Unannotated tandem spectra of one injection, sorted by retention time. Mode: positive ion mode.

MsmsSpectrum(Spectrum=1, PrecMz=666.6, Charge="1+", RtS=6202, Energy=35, productMz=[193.3, 249.2, 266.9, 275.3, 283.3, 293.3, 356.4, 378.0, 382.1, 389.3, 390.2, 417.3, 436.7, 461.5, 513.5, 535.4, 541.0, 543.2, 545.2, 559.4, 561.4, 583.5, 585.1, 587.2, 591.3, 594.1, 600.8, 601.6, 604.8, 608.3, 619.3, 622.5, 632.9, 637.2, 650.3, 651.2], intensity=[15, 9, 14, 11, 9, 9, 11, 11, 21, 12, 8, 13, 9, 9, 14, 14, 10, 13, 10, 18, 9, 42, 28, 9, 9, 10, 25, 26, 25, 13, 100, 22, 17, 40, 64, 19])

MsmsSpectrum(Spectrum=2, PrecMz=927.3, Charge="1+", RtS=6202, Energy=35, productMz=[270.5, 349.1, 352.2, 377.4, 387.3, 431.6, 436.1, 472.9, 498.6, 515.4, 529.3, 561.6, 595.3, 597.4, 644.4, 668.0, 722.9, 727.6, 781.9, 790.7, 796.7, 807.7, 817.5, 820.8, 852.3, 860.6, 866.7, 867.9, 870.8, 876.8, 877.5, 880.9, 894.1, 908.3, 909.0, 909.7], intensity=[21, 14, 19, 15, 14, 13, 26, 22, 28, 30, 35, 41, 80, 14, 16, 26, 24, 43, 32, 19, 32, 35, 15, 21, 60, 19, 19, 53, 23, 36, 18, 23, 32, 78, 25, 100])

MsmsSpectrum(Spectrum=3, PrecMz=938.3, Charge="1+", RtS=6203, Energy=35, productMz=[267.0, 281.2, 325.2, 327.1, 341.1, 355.0, 364.8, 370.9, 376.9, 391.5, 413.4, 416.9, 417.8, 429.0, 431.4, 435.3, 445.1, 449.0, 625.6, 646.6, 657.2, 668.8, 687.6, 731.8, 750.8, 777.6, 829.6, 872.5, 877.7, 881.2, 888.3, 889.1, 893.5, 894.9, 919.6, 920.3], intensity=[17, 15, 23, 6, 45, 52, 7, 12, 9, 13, 11, 30, 12, 100, 22, 14, 10, 13, 15, 14, 10, 13, 7, 7, 9, 8, 7, 9, 6, 6, 11, 8, 50, 11, 18, 11])

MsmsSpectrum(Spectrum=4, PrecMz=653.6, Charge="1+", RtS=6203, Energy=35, productMz=[190.9, 201.1, 215.1, 229.1, 249.1, 285.1, 314.3, 315.3, 328.6, 333.4, 352.2, 355.3, 359.1, 369.2, 370.2, 371.2, 373.2, 381.1, 383.2, 384.3, 389.3, 400.3, 401.3, 402.3, 534.9, 555.5, 567.4, 587.3, 589.3, 590.9, 604.7, 605.4, 609.2, 623.3, 636.4, 637.5], intensity=[10, 19, 34, 13, 17, 9, 11, 12, 9, 14, 10, 57, 13, 10, 12, 29, 16, 13, 100, 46, 13, 12, 65, 20, 10, 9, 9, 24, 9, 9, 33, 74, 13, 35, 73, 18])

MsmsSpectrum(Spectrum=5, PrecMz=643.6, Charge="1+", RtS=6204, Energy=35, productMz=[223.8, 263.2, 271.1, 301.5, 308.6, 327.4, 333.4, 335.3, 336.4, 337.5, 341.7, 357.3, 363.4, 373.1, 387.3, 425.4, 427.4, 433.3, 445.6, 447.0, 453.4, 466.8, 501.5, 505.4, 508.8, 517.1, 551.4, 555.3, 559.3, 563.0, 577.4, 586.8, 595.4, 609.1, 626.4, 627.3], intensity=[9, 9, 10, 12, 12, 24, 13, 100, 90, 24, 11, 13, 18, 18, 11, 8, 11, 10, 10, 11, 14, 9, 8, 9, 13, 29, 11, 15, 32, 10, 52, 9, 36, 15, 60, 33])

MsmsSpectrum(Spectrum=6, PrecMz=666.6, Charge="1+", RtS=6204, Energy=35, productMz=[195.2, 211.1, 213.4, 296.7, 308.6, 310.3, 311.2, 323.0, 345.4, 347.1, 362.9, 371.3, 417.1, 418.9, 433.4, 465.5, 473.7, 538.0, 547.7, 567.2, 573.5, 577.5, 583.4, 587.6, 591.5, 593.8, 601.3, 605.3, 609.1, 619.3, 622.4, 633.1, 636.6, 637.4, 650.4, 651.1], intensity=[9, 19, 9, 15, 12, 35, 12, 10, 17, 12, 13, 12, 10, 9, 25, 11, 12, 10, 11, 9, 20, 13, 20, 12, 11, 18, 52, 43, 23, 100, 50, 19, 23, 20, 57, 47])

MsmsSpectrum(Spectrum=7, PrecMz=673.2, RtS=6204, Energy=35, productMz=[207.0, 208.9, 221.2, 223.0, 241.3, 248.9, 251.3, 255.0, 334.0, 335.2, 349.3, 360.2, 365.8, 379.3, 417.4, 451.4, 455.1, 459.3, 463.5, 475.9, 537.6, 553.9, 584.1, 587.6, 589.4, 599.5, 605.3, 609.2, 611.9, 615.9, 623.3, 626.4, 636.3, 637.5, 641.3, 655.1], intensity=[15, 12, 25, 19, 13, 17, 16, 13, 18, 20, 16, 12, 12, 13, 12, 16, 22, 57, 18, 26, 15, 15, 14, 12, 14, 12, 49, 15, 31, 23, 47, 15, 12, 13, 33, 100])

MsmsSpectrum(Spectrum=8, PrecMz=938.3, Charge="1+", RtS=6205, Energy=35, productMz=[265.5, 266.7, 281.1, 327.3, 328.8, 339.4, 341.1, 341.9, 355.1, 356.0, 373.3, 379.2, 417.2, 418.2, 429.1, 430.0, 502.9, 551.2, 575.8, 592.3, 597.7, 695.9, 743.7, 764.0, 785.7, 792.6, 797.9, 855.3, 871.1, 871.7, 875.2, 878.5, 890.1, 906.9, 920.8, 921.5], intensity=[18, 35, 72, 31, 17, 17, 45, 17, 100, 43, 53, 23, 67, 17, 68, 19, 27, 17, 40, 22, 15, 18, 22, 15, 21, 21, 21, 17, 18, 49, 19, 15, 21, 32, 28, 37])

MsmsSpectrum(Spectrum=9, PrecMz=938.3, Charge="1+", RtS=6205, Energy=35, productMz=[280.9, 325.2, 341.0, 355.1, 371.0, 379.0, 417.2, 417.9, 429.0, 431.3, 445.0, 449.0, 488.3, 492.2, 548.1, 567.4, 624.4, 625.5, 632.6, 641.9, 650.2, 670.1, 685.4, 709.2, 781.8, 847.7, 852.5, 853.6, 869.6, 877.7, 891.6, 894.2, 903.6, 908.5, 919.4, 920.8], intensity=[9, 17, 87, 100, 13, 28, 21, 23, 74, 10, 24, 25, 33, 13, 10, 10, 31, 20, 13, 10, 23, 12, 18, 27, 18, 13, 30, 18, 9, 9, 8, 32, 20, 12, 18, 44])

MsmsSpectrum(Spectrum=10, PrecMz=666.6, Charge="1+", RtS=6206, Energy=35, productMz=[233.3, 281.2, 297.0, 310.1, 311.0, 339.0, 355.0, 365.4, 372.2, 384.2, 407.8, 417.4, 425.6, 435.3, 444.2, 477.2, 487.4, 533.1, 561.2, 577.1, 579.5, 580.3, 586.3, 601.1, 605.1, 608.5, 609.3, 619.2, 622.6, 632.3, 633.2, 636.3, 637.2, 649.0, 650.4, 651.5], intensity=[12, 24, 18, 40, 20, 14, 13, 11, 30, 14, 15, 11, 21, 26, 12, 14, 12, 14, 15, 15, 16, 20, 12, 80, 35, 15, 14, 100, 42, 20, 35, 35, 44, 14, 44, 19])

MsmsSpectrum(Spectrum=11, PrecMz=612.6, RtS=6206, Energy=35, productMz=[227.2, 267.0, 268.2, 281.1, 282.2, 283.1, 305.4, 308.3, 319.5, 341.1, 355.0, 356.2, 357.1, 381.2, 387.4, 392.5, 438.5, 475.5, 479.4, 481.0, 491.1, 513.2, 521.3, 527.4, 531.4, 545.3, 549.3, 551.4, 562.6, 563.3, 566.5, 576.9, 578.8, 581.3, 594.4, 595.3], intensity=[8, 33, 8, 12, 28, 8, 64, 13, 9, 14, 26, 40, 59, 8, 11, 10, 9, 9, 15, 7, 8, 14, 10, 9, 22, 61, 25, 7, 11, 100, 26, 10, 8, 30, 38, 30])

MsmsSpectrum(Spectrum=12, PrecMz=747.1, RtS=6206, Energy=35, productMz=[283.3, 285.2, 308.8, 309.4, 415.4, 422.1, 447.2, 477.9, 487.2, 490.7, 491.4, 515.0, 548.3, 554.6, 584.9, 587.6, 610.9, 613.4, 639.3, 641.1, 646.7, 655.4, 659.5, 661.3, 679.3, 681.5, 686.7, 689.6, 690.6, 697.3, 701.0, 704.0, 715.5, 728.5, 729.3, 746.8], intensity=[36, 24, 15, 25, 16, 16, 22, 17, 16, 33, 24, 39, 15, 16, 39, 18, 16, 38, 36, 29, 17, 37, 18, 28, 69, 21, 43, 19, 32, 67, 66, 17, 24, 100, 71, 26])

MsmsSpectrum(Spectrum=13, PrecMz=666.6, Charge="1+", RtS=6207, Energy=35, productMz=[239.2, 256.2, 295.2, 308.1, 341.0, 344.5, 389.3, 417.3, 419.5, 459.5, 467.4, 496.4, 497.5, 505.2, 507.6, 526.2, 535.7, 539.2, 542.4, 550.3, 555.3, 564.1, 568.4, 578.1, 582.4, 586.6, 591.9, 596.7, 607.7, 618.4, 621.6, 632.9, 635.6, 636.3, 637.5, 649.5], intensity=[9, 8, 9, 8, 10, 8, 21, 14, 15, 8, 15, 7, 13, 12, 12, 10, 11, 11, 21, 8, 29, 13, 13, 9, 15, 13, 20, 11, 10, 67, 9, 8, 9, 45, 16, 100])

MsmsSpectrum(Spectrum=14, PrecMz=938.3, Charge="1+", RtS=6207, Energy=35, productMz=[267.2, 281.1, 325.1, 355.1, 370.9, 417.2, 429.0, 430.9, 447.3, 503.4, 505.6, 518.7, 534.9, 537.4, 607.4, 635.5, 654.3, 655.6, 692.4, 701.8, 710.0, 715.5, 724.2, 757.4, 768.7, 771.7, 778.7, 807.7, 824.6, 838.8, 850.4, 854.6, 888.2, 893.9, 920.4, 938.1], intensity=[38, 37, 18, 85, 47, 61, 100, 41, 27, 21, 36, 15, 19, 24, 16, 42, 22, 15, 14, 15, 16, 19, 17, 26, 19, 33, 13, 28, 52, 19, 25, 18, 29, 16, 72, 38])

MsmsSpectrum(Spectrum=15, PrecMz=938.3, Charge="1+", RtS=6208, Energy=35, productMz=[281.1, 325.1, 341.0, 355.1, 356.0, 370.9, 380.0, 392.9, 417.2, 418.1, 429.7, 434.4, 445.1, 519.0, 520.0, 523.1, 557.6, 639.7, 641.2, 651.4, 670.3, 673.0, 674.7, 685.5, 717.3, 765.7, 778.2, 779.6, 807.5, 837.7, 853.6, 857.4, 865.7, 871.7, 873.5, 938.5], intensity=[37, 28, 56, 73, 55, 19, 17, 19, 62, 81, 100, 51, 22, 31, 17, 20, 17, 46, 33, 35, 36, 27, 44, 51, 79, 46, 31, 18, 18, 28, 26, 17, 21, 81, 22, 51])

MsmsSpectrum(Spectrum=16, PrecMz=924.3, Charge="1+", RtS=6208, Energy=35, productMz=[298.4, 325.1, 340.9, 382.3, 385.4, 391.4, 399.4, 405.5, 435.1, 530.0, 561.4, 571.0, 598.4, 617.1, 661.8, 663.4, 669.2, 695.6, 724.6, 735.7, 749.5, 758.3, 792.5, 794.4, 816.1, 822.0, 841.2, 849.0, 864.5, 865.4, 870.5, 874.7, 877.6, 891.4, 905.6, 923.9], intensity=[17, 54, 24, 34, 25, 31, 15, 13, 16, 21, 13, 20, 24, 34, 21, 46, 15, 14, 22, 22, 32, 20, 20, 42, 25, 24, 73, 34, 24, 35, 29, 31, 25, 21, 55, 100])

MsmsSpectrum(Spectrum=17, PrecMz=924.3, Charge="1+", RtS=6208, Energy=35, productMz=[294.3, 390.1, 449.2, 467.5, 482.5, 491.5, 495.4, 543.5, 552.6, 575.4, 585.8, 591.3, 613.3, 645.5, 652.4, 676.2, 678.6, 685.8, 703.5, 719.0, 729.4, 733.6, 744.8, 757.2, 793.4, 807.5, 815.0, 838.9, 857.3, 862.6, 864.3, 875.6, 879.9, 892.9, 898.2, 907.4], intensity=[31, 18, 23, 22, 26, 54, 15, 23, 28, 27, 28, 56, 47, 29, 18, 55, 80, 64, 60, 37, 35, 27, 35, 19, 38, 17, 41, 29, 100, 38, 63, 22, 35, 38, 46, 69])

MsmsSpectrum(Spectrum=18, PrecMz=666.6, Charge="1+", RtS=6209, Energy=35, productMz=[195.2, 209.1, 255.4, 312.6, 359.1, 379.6, 389.3, 393.2, 409.7, 415.2, 433.3, 443.1, 447.2, 475.6, 491.3, 502.4, 518.4, 521.4, 550.8, 562.8, 564.3, 579.4, 604.0, 607.7, 609.3, 617.9, 618.6, 621.2, 625.5, 631.7, 633.1, 635.3, 637.2, 648.7, 649.6, 650.7], intensity=[14, 14, 10, 13, 12, 14, 15, 22, 14, 11, 17, 17, 14, 11, 10, 23, 17, 17, 14, 21, 11, 20, 16, 22, 12, 29, 100, 17, 12, 16, 17, 26, 13, 50, 63, 22])

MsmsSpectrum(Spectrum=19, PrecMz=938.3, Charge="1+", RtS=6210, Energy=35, productMz=[355.1, 355.8, 356.4, 371.0, 389.4, 396.5, 417.0, 418.4, 429.0, 432.2, 445.2, 473.3, 503.6, 521.6, 543.1, 573.2, 606.4, 660.4, 676.7, 695.2, 735.9, 750.7, 753.4, 771.6, 821.8, 831.7, 853.6, 865.0, 866.9, 882.0, 889.4, 902.8, 904.5, 920.4, 921.7, 938.6], intensity=[100, 16, 23, 40, 27, 45, 72, 39, 41, 42, 34, 30, 21, 29, 19, 15, 20, 52, 19, 17, 18, 24, 51, 15, 24, 22, 46, 45, 30, 18, 51, 42, 22, 20, 27, 17])

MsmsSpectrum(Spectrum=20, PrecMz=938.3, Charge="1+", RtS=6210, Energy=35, productMz=[268.4, 284.1, 325.3, 327.1, 355.0, 369.2, 371.9, 399.6, 417.2, 418.9, 421.2, 429.3, 430.1, 431.0, 447.1, 451.1, 519.1, 520.5, 534.1, 583.1, 592.1, 608.6, 693.3, 725.8, 752.1, 840.3, 850.5, 852.8, 854.6, 865.3, 872.2, 876.2, 879.4, 890.3, 894.7, 895.5], intensity=[54, 27, 100, 21, 42, 20, 25, 20, 65, 25, 29, 42, 45, 37, 20, 43, 30, 43, 27, 19, 28, 30, 24, 36, 32, 33, 29, 36, 44, 50, 32, 51, 45, 94, 23, 32])

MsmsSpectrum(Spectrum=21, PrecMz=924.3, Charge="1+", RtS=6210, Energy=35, productMz=[379.5, 441.3, 528.2, 554.9, 557.1, 562.2, 580.6, 589.6, 616.2, 642.6, 645.5, 667.4, 679.6, 680.5, 698.8, 706.5, 715.2, 775.5, 777.4, 784.0, 799.3, 806.6, 808.7, 811.7, 820.5, 827.6, 837.6, 856.0, 857.3, 861.4, 865.7, 866.4, 867.7, 875.6, 879.2, 907.6], intensity=[45, 30, 30, 29, 31, 34, 58, 24, 23, 27, 26, 36, 27, 22, 22, 64, 23, 30, 24, 31, 48, 26, 22, 26, 34, 34, 63, 23, 86, 48, 26, 68, 71, 42, 22, 100])

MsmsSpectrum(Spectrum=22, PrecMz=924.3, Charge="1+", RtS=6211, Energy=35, productMz=[270.0, 310.9, 321.1, 349.0, 445.1, 457.2, 458.0, 491.5, 506.4, 533.4, 555.4, 557.3, 558.3, 561.6, 592.7, 651.6, 674.5, 688.6, 704.7, 715.4, 763.3, 792.5, 806.5, 828.6, 832.5, 856.6, 863.1, 864.3, 865.0, 874.8, 877.6, 887.9, 888.8, 892.4, 906.8, 924.6], intensity=[40, 36, 34, 43, 22, 29, 28, 57, 25, 44, 43, 72, 22, 28, 41, 41, 28, 23, 37, 36, 65, 25, 45, 73, 31, 82, 24, 42, 43, 100, 42, 30, 23, 27, 70, 37])

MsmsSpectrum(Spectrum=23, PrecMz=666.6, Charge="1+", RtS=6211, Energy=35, productMz=[233.2, 253.0, 285.2, 309.3, 328.7, 379.6, 385.9, 403.0, 417.1, 427.3, 435.3, 439.0, 449.4, 477.4, 505.4, 507.3, 515.1, 537.3, 541.5, 545.4, 549.5, 567.2, 577.3, 578.8, 579.6, 586.6, 600.5, 604.4, 605.6, 607.2, 618.0, 623.6, 635.7, 636.4, 642.4, 649.3], intensity=[14, 15, 14, 17, 13, 16, 16, 13, 26, 16, 32, 30, 25, 32, 15, 19, 13, 21, 13, 34, 24, 13, 26, 24, 13, 20, 61, 31, 30, 34, 48, 17, 41, 32, 22, 100])

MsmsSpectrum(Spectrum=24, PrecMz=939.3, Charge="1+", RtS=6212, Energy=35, productMz=[325.1, 328.9, 333.4, 340.9, 352.2, 355.3, 356.0, 370.6, 417.1, 419.2, 428.9, 432.0, 445.1, 467.5, 493.2, 555.1, 559.7, 584.1, 642.2, 658.4, 667.7, 685.2, 699.3, 711.7, 743.3, 797.7, 841.5, 850.2, 871.1, 872.0, 876.5, 892.9, 894.7, 920.4, 921.2, 939.6], intensity=[22, 35, 29, 72, 39, 91, 51, 33, 21, 21, 36, 21, 32, 42, 33, 25, 58, 40, 25, 23, 24, 22, 22, 83, 24, 24, 36, 25, 100, 22, 85, 25, 36, 85, 94, 30])

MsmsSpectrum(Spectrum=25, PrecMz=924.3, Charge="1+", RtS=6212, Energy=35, productMz=[309.6, 321.6, 421.3, 475.4, 507.4, 553.4, 608.1, 611.5, 620.3, 642.8, 644.7, 663.6, 669.6, 671.8, 709.5, 711.0, 715.6, 716.6, 755.9, 764.3, 770.4, 774.6, 794.6, 796.9, 802.8, 810.4, 831.3, 834.6, 846.5, 849.4, 865.5, 877.6, 891.3, 892.7, 905.5, 924.5], intensity=[30, 32, 26, 27, 30, 21, 29, 26, 24, 32, 32, 32, 32, 43, 28, 35, 44, 34, 32, 35, 34, 26, 44, 47, 25, 26, 42, 24, 25, 55, 100, 36, 22, 74, 62, 24])

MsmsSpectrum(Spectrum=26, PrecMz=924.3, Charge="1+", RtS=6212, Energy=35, productMz=[283.3, 291.6, 306.1, 313.5, 337.2, 397.0, 407.2, 457.4, 488.4, 535.0, 593.9, 619.5, 638.7, 645.0, 657.6, 665.7, 688.7, 690.6, 727.4, 738.0, 766.7, 771.6, 787.6, 789.1, 793.4, 811.5, 837.4, 857.5, 863.6, 867.8, 874.8, 875.4, 880.0, 890.8, 891.8, 906.8], intensity=[41, 41, 32, 26, 37, 22, 35, 39, 26, 54, 31, 48, 87, 35, 72, 22, 61, 21, 22, 26, 43, 33, 41, 21, 31, 60, 22, 100, 22, 21, 23, 32, 27, 43, 36, 55])

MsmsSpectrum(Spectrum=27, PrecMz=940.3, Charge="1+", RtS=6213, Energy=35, productMz=[281.1, 326.0, 327.0, 333.3, 342.2, 343.2, 357.1, 370.9, 382.0, 388.9, 417.4, 419.1, 425.5, 428.9, 446.1, 505.7, 549.1, 550.8, 552.6, 583.8, 607.6, 625.1, 657.6, 729.6, 747.7, 764.9, 825.1, 836.2, 856.4, 865.3, 879.4, 882.8, 889.9, 894.7, 908.4, 911.9], intensity=[76, 59, 90, 28, 35, 28, 25, 100, 24, 83, 85, 46, 26, 85, 61, 27, 38, 30, 35, 25, 44, 30, 28, 45, 40, 46, 32, 49, 29, 45, 34, 41, 38, 29, 61, 26])

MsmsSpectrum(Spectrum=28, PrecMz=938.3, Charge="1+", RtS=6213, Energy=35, productMz=[267.9, 295.4, 308.1, 356.1, 358.5, 361.2, 385.1, 413.6, 419.2, 429.4, 430.2, 431.2, 444.9, 461.2, 504.4, 510.3, 515.2, 517.4, 519.3, 526.5, 551.2, 563.5, 585.1, 627.7, 707.4, 739.3, 750.6, 828.3, 852.7, 863.6, 865.6, 872.2, 877.6, 889.5, 895.5, 921.8], intensity=[41, 36, 27, 78, 27, 29, 72, 38, 43, 43, 35, 73, 38, 33, 44, 37, 50, 32, 28, 41, 41, 26, 28, 33, 42, 28, 33, 36, 32, 26, 43, 25, 28, 43, 26, 100])

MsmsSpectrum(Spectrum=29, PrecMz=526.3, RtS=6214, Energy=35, productMz=[159.0, 165.0, 201.2, 226.2, 237.2, 250.8, 269.9, 274.5, 283.0, 310.9, 321.1, 325.1, 327.3, 356.4, 365.2, 371.1, 377.3, 378.1, 414.9, 431.6, 436.7, 441.3, 452.2, 459.2, 466.3, 467.5, 468.4, 477.3, 480.3, 484.6, 493.6, 495.3, 498.3, 502.5, 508.0, 509.0], intensity=[5, 12, 8, 6, 4, 4, 6, 11, 13, 8, 4, 4, 8, 15, 6, 8, 29, 7, 4, 9, 7, 6, 6, 20, 6, 8, 22, 32, 15, 9, 8, 47, 11, 6, 61, 100])

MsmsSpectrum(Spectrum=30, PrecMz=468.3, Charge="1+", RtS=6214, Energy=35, productMz=[134.9, 141.0, 147.0, 177.7, 239.1, 240.1, 241.3, 243.4, 260.4, 270.3, 271.0, 278.8, 279.4, 282.4, 296.2, 305.4, 325.3, 326.3, 341.5, 355.0, 365.2, 367.5, 368.2, 379.6, 409.4, 410.1, 418.2, 420.4, 423.4, 435.2, 435.8, 437.2, 440.3, 449.4, 450.4, 451.6], intensity=[6, 9, 8, 29, 67, 100, 34, 14, 14, 5, 6, 4, 6, 9, 11, 10, 4, 14, 20, 14, 10, 8, 11, 4, 11, 11, 7, 6, 11, 20, 10, 50, 8, 5, 40, 11])

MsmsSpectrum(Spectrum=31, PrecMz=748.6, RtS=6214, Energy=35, productMz=[283.0, 335.2, 390.4, 399.4, 416.4, 428.7, 444.6, 465.1, 496.6, 502.6, 529.6, 583.5, 608.7, 609.9, 611.4, 612.9, 618.5, 633.5, 636.2, 647.3, 664.5, 673.7, 682.2, 684.3, 685.2, 688.5, 689.7, 694.6, 699.4, 700.2, 702.8, 710.7, 717.5, 729.7, 730.8, 748.6], intensity=[11, 13, 10, 12, 9, 9, 12, 11, 14, 9, 19, 8, 9, 13, 10, 26, 15, 16, 11, 19, 23, 12, 20, 8, 17, 25, 10, 22, 100, 11, 12, 24, 67, 43, 30, 32])

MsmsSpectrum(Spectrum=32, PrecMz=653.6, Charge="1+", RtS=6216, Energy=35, productMz=[188.2, 201.0, 205.0, 215.0, 229.0, 243.1, 256.9, 265.2, 283.2, 313.3, 333.1, 341.4, 351.0, 355.2, 369.1, 371.4, 372.8, 383.3, 389.2, 396.7, 401.1, 406.8, 422.0, 492.8, 568.5, 576.5, 586.5, 593.4, 604.4, 607.4, 617.3, 621.4, 622.3, 634.9, 635.7, 636.6], intensity=[7, 24, 7, 12, 9, 13, 6, 9, 7, 13, 16, 10, 8, 17, 13, 9, 18, 100, 23, 5, 29, 8, 6, 5, 6, 6, 7, 8, 16, 8, 7, 6, 10, 20, 27, 7])

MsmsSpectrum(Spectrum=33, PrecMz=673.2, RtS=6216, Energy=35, productMz=[233.3, 266.8, 289.3, 307.2, 335.4, 371.3, 411.2, 427.4, 445.2, 459.3, 467.2, 487.1, 503.5, 505.3, 509.8, 542.1, 545.0, 545.7, 565.2, 573.2, 587.1, 591.2, 609.3, 611.3, 613.5, 614.6, 615.7, 623.3, 626.2, 629.3, 637.1, 638.1, 639.1, 641.1, 654.8, 655.6], intensity=[10, 8, 9, 9, 9, 12, 14, 9, 16, 76, 15, 15, 13, 14, 8, 15, 9, 12, 9, 12, 37, 11, 18, 21, 17, 16, 28, 54, 15, 8, 9, 8, 9, 36, 100, 32])

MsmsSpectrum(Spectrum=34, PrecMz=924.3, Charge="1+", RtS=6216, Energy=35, productMz=[285.3, 308.2, 395.1, 442.6, 508.5, 535.4, 553.2, 558.7, 570.9, 591.1, 642.8, 674.5, 698.5, 724.5, 748.7, 751.7, 755.9, 761.1, 769.2, 778.0, 791.9, 792.6, 809.9, 820.5, 828.6, 838.7, 854.1, 856.5, 860.7, 863.7, 869.6, 874.0, 875.7, 877.7, 905.4, 906.1], intensity=[24, 38, 26, 35, 61, 23, 29, 85, 38, 73, 47, 33, 36, 19, 34, 26, 55, 32, 24, 24, 59, 25, 38, 44, 100, 60, 50, 90, 34, 51, 26, 18, 34, 21, 29, 35])

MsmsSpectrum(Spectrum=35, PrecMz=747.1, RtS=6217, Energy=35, productMz=[336.9, 343.3, 369.3, 375.5, 405.5, 415.1, 427.2, 446.5, 471.4, 475.4, 503.4, 513.8, 544.3, 545.5, 551.1, 559.6, 573.7, 610.9, 612.4, 620.6, 642.5, 644.8, 663.9, 673.3, 676.8, 679.4, 687.4, 688.5, 689.7, 697.4, 711.6, 715.1, 715.7, 728.4, 729.1, 746.7], intensity=[18, 16, 42, 16, 16, 25, 18, 28, 16, 19, 19, 26, 16, 16, 25, 19, 17, 19, 24, 19, 18, 14, 47, 46, 23, 17, 54, 59, 25, 61, 47, 24, 15, 81, 100, 32])

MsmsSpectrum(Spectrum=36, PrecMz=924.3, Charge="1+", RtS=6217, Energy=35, productMz=[365.3, 367.3, 409.1, 428.8, 463.6, 549.2, 550.9, 561.5, 575.3, 584.8, 620.6, 628.4, 650.6, 661.1, 670.8, 683.6, 697.4, 711.6, 713.0, 722.8, 726.4, 739.1, 767.6, 781.3, 805.5, 826.2, 830.3, 837.9, 851.5, 858.1, 865.3, 876.4, 891.0, 906.5, 907.4, 908.2], intensity=[19, 53, 19, 13, 45, 23, 23, 21, 20, 26, 25, 13, 40, 25, 44, 16, 25, 17, 59, 18, 17, 40, 21, 27, 43, 37, 15, 53, 44, 22, 50, 28, 30, 52, 100, 57])

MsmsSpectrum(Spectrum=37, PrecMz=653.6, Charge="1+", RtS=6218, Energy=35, productMz=[190.9, 201.1, 205.0, 215.1, 219.1, 229.1, 233.0, 243.3, 283.3, 284.3, 313.1, 319.4, 327.2, 340.8, 351.1, 354.9, 359.1, 369.2, 371.3, 373.3, 383.3, 386.9, 389.2, 401.1, 415.2, 549.5, 578.9, 586.5, 589.6, 590.9, 593.1, 603.3, 604.3, 621.8, 634.7, 635.6], intensity=[11, 16, 11, 21, 17, 19, 11, 8, 17, 16, 20, 10, 11, 19, 10, 8, 12, 16, 20, 15, 100, 9, 18, 53, 10, 12, 18, 15, 12, 10, 8, 38, 54, 12, 16, 56])

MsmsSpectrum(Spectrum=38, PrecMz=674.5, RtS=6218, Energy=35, productMz=[198.9, 220.9, 229.1, 259.2, 283.3, 284.2, 313.4, 317.3, 326.4, 327.2, 343.4, 367.5, 390.2, 391.3, 409.4, 414.6, 427.4, 431.6, 449.3, 450.4, 459.1, 460.3, 489.5, 497.4, 510.6, 526.5, 531.2, 589.1, 593.3, 607.1, 615.4, 625.4, 637.6, 655.4, 656.5, 657.4], intensity=[6, 7, 3, 4, 100, 4, 3, 3, 4, 11, 5, 4, 4, 5, 4, 3, 7, 3, 5, 4, 9, 6, 4, 4, 4, 3, 4, 6, 3, 11, 6, 6, 5, 13, 20, 5])

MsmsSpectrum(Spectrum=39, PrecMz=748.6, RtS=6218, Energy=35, productMz=[251.2, 267.0, 306.9, 388.8, 401.3, 408.7, 417.4, 485.5, 507.3, 515.7, 534.6, 566.4, 579.0, 597.8, 602.6, 621.8, 627.8, 634.6, 646.9, 663.6, 664.9, 667.4, 671.3, 676.2, 681.4, 685.5, 687.8, 689.5, 699.0, 699.7, 717.0, 717.6, 729.4, 730.6, 731.6, 748.9], intensity=[13, 22, 16, 18, 17, 14, 23, 15, 14, 19, 16, 17, 27, 18, 16, 13, 17, 12, 14, 22, 40, 18, 12, 16, 21, 12, 12, 11, 16, 100, 41, 66, 39, 78, 18, 15])

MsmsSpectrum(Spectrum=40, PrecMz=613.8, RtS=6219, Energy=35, productMz=[268.0, 269.1, 307.4, 308.3, 315.2, 324.0, 333.3, 337.6, 340.3, 351.2, 355.9, 357.1, 358.1, 366.4, 371.3, 374.4, 395.3, 441.1, 463.3, 497.1, 509.2, 521.9, 523.1, 524.2, 528.5, 539.3, 546.3, 550.0, 554.6, 563.9, 564.5, 578.7, 582.2, 582.9, 595.5, 596.3], intensity=[18, 13, 58, 18, 14, 14, 47, 13, 12, 11, 24, 18, 23, 14, 20, 12, 22, 18, 12, 27, 11, 11, 11, 12, 10, 11, 23, 44, 14, 31, 50, 15, 41, 17, 100, 55])

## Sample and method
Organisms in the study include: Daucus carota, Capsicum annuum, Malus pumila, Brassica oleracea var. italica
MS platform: LTQ-FT (Thermo Fisher Scientific)
Sample: tissue: peeled bulb; organism: Allium cepa; isolate: KDRI2022_SE62_KP012
Dataset: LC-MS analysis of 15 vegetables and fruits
